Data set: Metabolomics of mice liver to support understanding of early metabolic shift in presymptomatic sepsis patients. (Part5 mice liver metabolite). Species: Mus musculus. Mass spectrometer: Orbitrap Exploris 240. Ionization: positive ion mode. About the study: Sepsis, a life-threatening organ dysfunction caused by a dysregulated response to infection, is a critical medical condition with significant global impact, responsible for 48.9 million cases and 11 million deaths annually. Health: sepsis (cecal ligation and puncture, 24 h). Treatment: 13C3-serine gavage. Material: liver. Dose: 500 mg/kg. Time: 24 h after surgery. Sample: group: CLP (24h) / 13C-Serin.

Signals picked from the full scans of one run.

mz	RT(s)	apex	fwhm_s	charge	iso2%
417.235	370	5.4e5	3	-	-
508.544	370	5.3e5	3	-	-
570.316	370	4.8e5	3	1	-
72.081	370	4.7e5	3	-	-
392.903	370	4.7e5	3	-	-
130.086	370	4.6e5	3	-	-
696.133	370	4.4e5	3	-	-
483.316	370	4.0e5	3	-	-
199.058	370	3.4e5	5	-	-
703.866	370	3.3e5	3	-	-
331.198	370	3.3e5	3	-	-
588.852	370	3.0e5	3	-	-
185.165	370	3.0e5	3	-	-
760.081	370	3.0e5	3	-	-
501.340	370	2.1e5	3	-	-
600.662	370	2.0e5	3	-	-
527.780	370	1.9e5	3	-	-
269.126	370	1.9e5	3	-	-
588.372	370	2.0e6	3	1	-
708.076	370	1.9e6	3	3	-
368.229	370	1.5e6	3	1	-
415.748	370	1.2e6	3	2	-
465.798	370	1.2e6	3	2	-
531.560	370	1.0e6	2	-	-
531.309	370	8.6e5	2	2	-
712.395	370	8.2e5	3	2	-
324.156	370	7.4e5	3	-	-
294.689	370	7.3e5	3	-	-
312.153	370	6.8e5	3	-	-
290.171	370	6.7e5	3	-	-
712.144	370	5.6e5	3	2	-
592.017	370	5.6e5	3	3	-
554.797	370	5.2e5	3	-	-
487.324	370	4.6e5	3	-	-
563.623	370	4.6e5	3	3	-
642.360	370	4.3e5	3	-	-
570.118	370	4.2e5	3	-	-
609.409	370	3.8e5	3	-	-
589.321	370	3.6e5	2	-	-
844.931	370	3.4e5	3	2	-
201.123	370	3.2e5	3	-	-
528.278	370	2.8e5	3	-	-
949.524	370	2.5e5	3	-	-
642.696	370	2.1e5	4	-	-
117.055	371	1.1e6	4	-	-
192.069	371	9.5e5	3	-	-
144.066	371	8.5e5	3	-	-
214.051	371	6.3e5	2	-	-
434.256	371	5.1e5	3	1	-
174.058	371	4.0e5	3	-	-
209.138	371	3.8e5	3	-	-
450.287	371	3.6e5	3	-	-
345.213	371	3.5e5	3	-	-
444.265	371	3.4e5	3	-	-
150.058	371	3.3e5	3	-	-
672.378	371	2.9e5	3	-	-
166.086	372	2.0e6	3	1	-
259.105	372	1.4e6	3	-	-
289.116	372	1.1e6	4	1	-
274.176	372	8.5e5	3	-	-
439.267	372	6.5e5	3	-	-
410.719	372	4.8e5	3	2	-
649.347	372	4.5e5	3	3	-
453.930	372	4.1e5	3	3	-
296.158	372	4.1e5	3	-	-
120.081	372	3.3e5	3	-	-
671.372	372	3.0e5	3	3	-
260.160	372	3.0e5	4	-	-
551.795	372	2.9e5	3	-	-
680.391	372	2.8e5	3	2	-
191.118	372	2.7e5	3	-	-
404.222	372	2.6e5	6	2	-
779.136	372	2.6e5	3	-	-
346.180	372	2.4e5	3	-	-
763.448	372	1.9e5	3	-	-
594.846	372	1.5e6	3	2	-
243.134	372	9.2e5	3	-	-
261.144	372	5.9e5	3	-	-
638.162	372	5.5e5	2	-	-
294.145	372	4.9e5	4	-	-
797.450	372	4.8e5	3	-	-
462.890	372	4.6e5	3	3	-
473.761	372	4.0e5	3	2	-
432.224	372	3.4e5	3	-	-
693.832	372	3.4e5	3	2	-
605.838	372	3.3e5	3	2	-
282.142	372	3.1e5	5	-	-
797.200	372	2.7e5	3	2	-
373.245	372	2.3e5	5	-	-
313.122	372	2.0e5	4	-	-
371.716	373	1.6e6	3	2	-
616.856	373	1.1e6	3	2	-
265.122	373	1.0e6	3	-	-
478.264	373	9.9e5	3	-	-
599.391	373	9.6e5	3	1	-
472.324	373	6.8e5	3	-	-
569.312	373	6.4e5	3	2	-
300.700	373	5.9e5	3	-	-
593.345	373	4.6e5	3	3	-
316.176	373	4.1e5	3	-	-
390.187	373	3.9e5	2	-	-
501.972	373	3.4e5	3	3	-
113.060	373	3.3e5	103	-	-
607.676	373	3.3e5	3	3	-
562.995	373	3.0e5	3	-	-
391.237	373	2.7e5	3	-	-
621.766	373	2.6e5	3	-	-
317.182	373	2.2e5	2	-	-
374.238	373	2.1e5	3	-	-
357.213	373	2.1e5	9	-	-
233.150	374	9.2e5	3	-	-
520.784	374	6.7e5	3	2	-
588.073	374	5.5e5	3	-	-
549.986	374	5.4e5	3	3	-
411.573	374	4.6e5	3	-	-
534.813	374	4.3e5	2	2	-
587.822	374	4.2e5	3	2	-
609.829	374	4.0e5	3	2	-
712.749	374	3.7e5	3	3	-
459.264	374	3.5e5	3	-	-
535.064	374	3.4e5	3	-	-
783.761	374	3.2e5	3	-	-
784.097	374	2.1e5	3	-	-
764.640	374	2.0e5	3	-	-
532.273	374	2.0e5	4	-	-
415.261	374	1.6e6	3	2	-
821.967	374	1.5e6	3	1	-
324.155	374	9.5e5	3	1	-
380.229	374	8.6e5	2	2	-
147.076	374	8.1e5	5	-	-
346.137	374	6.3e5	3	-	-
290.171	374	5.8e5	3	-	-
288.155	374	5.8e5	2	-	-
312.153	374	5.7e5	3	-	-
647.398	374	5.6e5	3	3	-
310.137	374	4.8e5	2	-	-
662.373	374	4.1e5	3	-	-
662.573	374	4.1e5	3	-	-
491.250	374	3.8e5	5	-	-
585.815	374	3.7e5	3	-	-
652.870	374	3.1e5	3	-	-
390.734	374	2.3e5	3	-	-
662.171	374	1.9e5	3	-	-
523.822	375	1.9e6	3	2	-
261.127	375	1.6e6	3	-	-
548.648	375	1.5e6	3	-	-
548.481	375	1.4e6	3	3	-
529.651	375	1.3e6	3	3	-
658.577	375	1.3e6	3	-	-
548.314	375	8.3e5	3	-	-
442.790	375	7.0e5	3	2	-
314.207	375	6.2e5	3	-	-
548.982	375	5.4e5	3	-	-
343.198	375	5.3e5	3	-	-
668.760	375	4.4e5	3	-	-
785.080	375	4.2e5	3	3	-
793.973	375	4.2e5	3	-	-
668.560	375	4.0e5	3	-	-
419.740	375	3.6e5	4	-	-
332.182	375	3.2e5	5	-	-
365.181	375	2.0e5	3	-	-
354.706	376	1.5e6	3	2	-
274.176	376	1.1e6	3	-	-
332.218	376	9.6e5	3	-	-
708.405	376	9.3e5	3	-	-
239.137	376	8.3e5	3	-	-
581.337	376	7.7e5	3	-	-
296.158	376	6.5e5	3	-	-
185.128	376	6.1e5	3	-	-
715.364	376	5.1e5	3	2	-
354.200	376	5.1e5	3	-	-
551.283	376	4.9e5	3	-	-
530.293	376	4.8e5	3	-	-
372.187	376	4.5e5	3	-	-
561.315	376	4.1e5	3	-	-
676.383	376	3.7e5	3	3	-
508.272	376	1.1e6	3	3	-
297.144	376	6.0e5	4	-	-
419.244	376	4.0e5	3	-	-
761.905	376	4.0e5	3	-	-
209.138	376	3.4e5	3	-	-
530.228	376	3.2e5	3	-	-
435.272	376	2.2e5	3	-	-
689.024	377	6.0e5	3	3	-
415.248	377	5.1e5	3	-	-
362.217	377	5.0e5	3	-	-
320.128	377	4.6e5	3	-	-
447.244	377	3.6e5	3	-	-
536.810	377	2.2e5	3	-	-
625.003	378	1.9e6	3	3	-
326.169	378	1.9e6	3	-	-
694.985	378	1.8e6	3	-	-
695.185	378	1.8e6	3	-	-
701.372	378	1.7e6	3	-	-
701.572	378	1.6e6	3	-	-
695.386	378	1.4e6	3	-	-
701.171	378	1.2e6	3	-	-
527.355	378	1.1e6	3	-	-
701.773	378	1.1e6	3	-	-
694.785	378	8.9e5	3	-	-
348.138	378	8.4e5	3	-	-
329.218	378	8.4e5	3	-	-
215.139	378	8.3e5	3	-	-
876.714	378	8.2e5	3	-	-
500.585	378	8.0e5	3	-	-
868.730	378	7.9e5	3	-	-
876.463	378	7.4e5	3	-	-
868.479	378	7.3e5	3	2	-
76.733	378	7.1e5	2	-	-
581.988	378	6.1e5	3	3	-
579.323	378	5.7e5	2	-	-
695.587	378	5.7e5	3	-	-
708.049	378	5.2e5	3	-	-
701.973	378	4.8e5	3	-	-
876.213	378	4.6e5	3	-	-
560.666	378	3.5e5	3	3	-
187.144	378	2.6e5	4	-	-
872.474	378	2.3e5	3	-	-
574.703	378	2.3e5	3	-	-
798.078	378	2.1e5	3	3	-
481.941	378	1.5e6	3	3	-
722.407	378	1.1e6	3	2	-
648.682	378	1.1e6	3	3	-
539.302	378	9.8e5	3	3	-
606.323	378	9.4e5	3	2	-
441.788	378	8.2e5	3	2	-
358.207	378	8.2e5	3	-	-
475.252	378	8.0e5	3	1	-
497.233	378	7.6e5	3	-	-
486.309	378	7.2e5	3	3	-
293.150	378	6.7e5	3	-	-
521.297	378	4.6e5	2	-	-
808.451	378	4.4e5	2	-	-
869.232	378	3.0e5	3	-	-
427.256	378	2.9e5	3	-	-
540.306	378	2.7e5	2	-	-
158.027	378	1.8e5	330	-	-
72.081	379	1.9e6	3	-	-
213.160	379	1.3e6	3	-	-
324.190	379	1.3e6	3	-	-
132.102	379	6.4e5	3	-	-
704.796	379	6.3e5	3	-	-
880.992	379	5.7e5	2	-	-
185.165	379	5.2e5	3	-	-
331.095	379	4.6e5	3	-	-
337.203	379	4.4e5	3	-	-
668.023	379	4.4e5	3	3	-
832.773	379	4.1e5	3	-	-
554.313	379	4.1e5	3	-	-
566.337	379	4.0e5	3	2	-
881.240	379	3.4e5	5	-	-
227.175	379	3.1e5	5	-	-
389.236	379	2.7e5	3	-	-
169.086	379	2.1e5	10	-	-
373.245	379	2.1e5	10	-	-
750.883	380	1.9e6	3	2	-
500.356	380	1.7e6	3	-	-
295.165	380	1.6e6	3	-	-
470.334	380	1.3e6	3	-	-
235.670	380	1.1e6	3	-	-
468.288	380	1.1e6	3	-	-
642.317	380	9.8e5	3	2	-
368.229	380	8.8e5	3	-	-
289.116	380	7.3e5	3	-	-
546.965	380	6.9e5	3	3	-
409.208	380	6.7e5	3	-	-
704.997	380	6.6e5	3	-	-
300.192	380	6.1e5	5	-	-
359.265	380	6.1e5	3	-	-
239.137	380	5.2e5	3	-	-
592.841	380	4.9e5	3	-	-
250.681	380	4.6e5	3	-	-
392.182	380	4.5e5	3	-	-
587.829	380	4.4e5	3	-	-
549.315	380	3.4e5	4	-	-
322.175	380	2.3e5	5	-	-
120.081	380	1.7e6	3	-	-
259.105	380	1.5e6	3	-	-
612.845	380	7.5e5	3	2	-
353.722	380	6.9e5	3	-	-
500.922	380	6.0e5	5	3	-
658.345	380	4.0e5	3	-	-
670.369	380	3.0e5	3	-	-
837.958	380	2.9e5	3	-	-
655.351	380	2.9e5	3	-	-
839.119	380	2.1e5	3	-	-
366.166	380	2.0e5	3	-	-
130.159	381	1.7e6	3	-	-
458.309	381	1.6e6	3	-	-
678.339	381	1.3e6	3	2	-
292.129	381	1.3e6	3	-	-
573.813	381	1.2e6	3	2	-
483.738	381	7.5e5	3	2	-
659.385	381	6.7e5	3	-	-
694.905	381	5.9e5	3	2	-
360.202	381	5.6e5	3	-	-
838.207	381	3.9e5	3	-	-
388.724	381	3.3e5	3	-	-
643.366	381	2.9e5	4	-	-
183.102	381	2.8e5	6	-	-
172.133	381	2.5e5	3	-	-
638.343	381	2.1e5	3	-	-
418.265	381	1.9e5	3	-	-
114.091	382	2.0e6	3	-	-
436.237	382	1.8e6	3	2	-
627.841	382	1.7e6	3	-	-
441.264	382	1.7e6	3	2	-
537.327	382	1.4e6	3	2	-
627.340	382	1.4e6	3	1	-
327.201	382	1.2e6	3	-	-
464.196	382	1.0e6	3	-	-
696.373	382	8.1e5	3	3	-
590.334	382	7.4e5	2	3	-
452.255	382	7.4e5	3	-	-
467.734	382	7.4e5	3	-	-
726.895	382	6.2e5	3	2	-
836.117	382	5.7e5	2	3	-
321.192	382	5.6e5	3	-	-
731.393	382	4.3e5	3	3	-
187.108	382	4.3e5	3	-	-
560.361	382	4.1e5	3	3	-
473.203	382	3.3e5	2	-	-
364.700	382	3.0e5	3	-	-
569.804	382	2.5e5	3	-	-
855.218	382	2.2e5	3	-	-
561.957	382	2.1e5	3	-	-
490.284	382	2.0e5	3	-	-
396.213	382	2.0e5	3	-	-
807.413	382	1.9e5	2	-	-
548.797	382	1.9e5	3	-	-
584.341	382	1.8e6	3	1	-
565.305	382	1.1e6	3	3	-
563.851	382	7.3e5	3	2	-
287.137	382	6.5e5	3	-	-
522.292	382	6.4e5	3	3	-
319.140	382	5.6e5	3	-	-
507.267	382	5.1e5	3	-	-
645.350	382	3.9e5	4	-	-
595.340	382	3.7e5	3	-	-
645.099	382	3.6e5	2	2	-
659.605	382	3.6e5	3	-	-
386.738	382	3.5e5	3	2	-
261.127	382	3.5e5	3	-	-
395.726	382	3.2e5	3	2	-
855.419	382	2.8e5	3	-	-
659.854	382	2.5e5	3	-	-
761.728	382	2.2e5	3	-	-
561.803	382	2.2e5	3	-	-
707.894	382	2.0e5	3	2	-
472.264	382	1.9e5	3	-	-
333.156	383	1.4e6	3	-	-
329.150	383	1.1e6	3	-	-
272.186	383	9.3e5	3	-	-
634.314	383	5.0e5	3	3	-
632.304	383	5.0e5	3	-	-
253.164	383	3.7e5	3	-	-
416.213	383	3.6e5	3	1	-
511.631	383	2.4e5	5	3	-
318.203	383	2.3e5	6	-	-
379.221	384	8.6e5	3	-	-
591.326	384	7.9e5	3	-	-
393.745	384	7.8e5	3	-	-
576.827	384	7.3e5	3	2	-
810.491	384	6.0e5	3	2	-
647.366	384	4.6e5	3	-	-
532.779	384	4.3e5	3	2	-
431.912	384	4.3e5	3	3	-
384.887	384	4.1e5	3	3	-
295.129	384	3.6e5	3	-	-
784.689	384	3.2e5	3	-	-
756.082	384	3.2e5	5	3	-
751.865	384	2.9e5	3	2	-
421.281	384	2.6e5	4	-	-
672.377	384	2.5e5	3	-	-
531.800	384	2.3e5	3	-	-
784.442	384	1.9e5	3	2	-
276.134	384	1.1e6	3	-	-
672.711	384	6.7e5	4	-	-
672.543	384	6.1e5	3	3	-
786.845	384	6.1e5	3	-	-
786.644	384	5.4e5	3	-	-
806.850	384	4.4e5	3	-	-
807.252	384	3.7e5	3	-	-
807.052	384	3.5e5	3	-	-
627.320	384	3.4e5	2	3	-
673.046	384	3.2e5	3	-	-
786.444	384	2.9e5	3	-	-
511.790	384	1.9e5	3	-	-
324.189	385	8.2e5	5	-	-
537.783	385	8.1e5	3	2	-
649.341	385	7.7e5	3	2	-
213.160	385	5.9e5	5	-	-
387.260	385	5.8e5	3	-	-
503.748	385	5.4e5	3	-	-
787.045	385	5.1e5	3	-	-
507.789	385	4.3e5	3	-	-
620.642	385	3.5e5	3	-	-
741.920	385	2.9e5	3	-	-
409.243	385	2.4e5	3	-	-
623.368	385	2.1e5	3	-	-
